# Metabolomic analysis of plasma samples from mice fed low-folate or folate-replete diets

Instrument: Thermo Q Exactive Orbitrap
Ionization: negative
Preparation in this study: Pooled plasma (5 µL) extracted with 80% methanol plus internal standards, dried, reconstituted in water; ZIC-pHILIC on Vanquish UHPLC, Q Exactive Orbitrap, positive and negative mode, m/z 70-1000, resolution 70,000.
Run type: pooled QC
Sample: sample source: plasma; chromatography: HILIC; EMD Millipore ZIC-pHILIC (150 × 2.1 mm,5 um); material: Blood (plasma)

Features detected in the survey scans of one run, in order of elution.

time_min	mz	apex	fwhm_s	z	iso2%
18.30	673.771	7.1e4	10	-	-
18.30	779.736	6.9e4	11	-	-
18.30	620.787	6.7e4	12	-	-
18.30	296.941	4.2e4	13	-	-
18.30	649.808	3.0e4	7	-	-
18.30	580.851	3.0e4	7	-	-
18.30	860.701	2.7e4	6	-	-
18.32	384.895	2.4e5	13	1	-
18.32	408.856	1.5e5	13	-	-
18.32	734.739	9.7e4	11	-	-
18.32	252.951	9.2e4	16	-	-
18.32	946.672	6.0e4	12	-	-
18.32	787.723	4.3e4	7	-	-
18.32	668.766	4.0e4	11	-	-
18.32	351.909	3.9e4	8	-	-
18.32	701.753	3.8e4	8	-	-
18.32	145.986	3.6e4	11	-	-
18.32	792.783	3.1e4	7	-	-
18.32	616.823	2.6e4	6	-	-
18.32	898.750	2.3e4	5	-	-
18.34	628.774	1.4e5	12	1	-
18.34	648.770	5.5e4	10	-	-
18.34	363.861	4.7e4	10	-	-
18.34	595.787	4.5e4	10	1	-
18.34	681.758	4.4e4	8	-	-
18.34	368.922	4.4e4	11	-	-
18.34	754.737	3.9e4	10	-	-
18.34	807.719	3.8e4	7	-	-
18.34	211.958	3.3e4	18	-	-
18.34	331.913	3.3e4	10	-	-
18.34	774.734	2.3e4	8	-	-
18.36	456.836	2.1e5	16	-	-
18.36	522.807	1.4e5	14	-	-
18.36	562.801	9.4e4	14	-	-
18.36	962.646	4.1e4	8	-	-
18.36	656.756	4.0e4	8	-	-
18.36	636.761	3.8e4	10	-	-
18.36	575.790	3.7e4	10	-	-
18.36	383.857	3.5e4	11	-	-
18.36	709.741	3.3e4	7	-	-
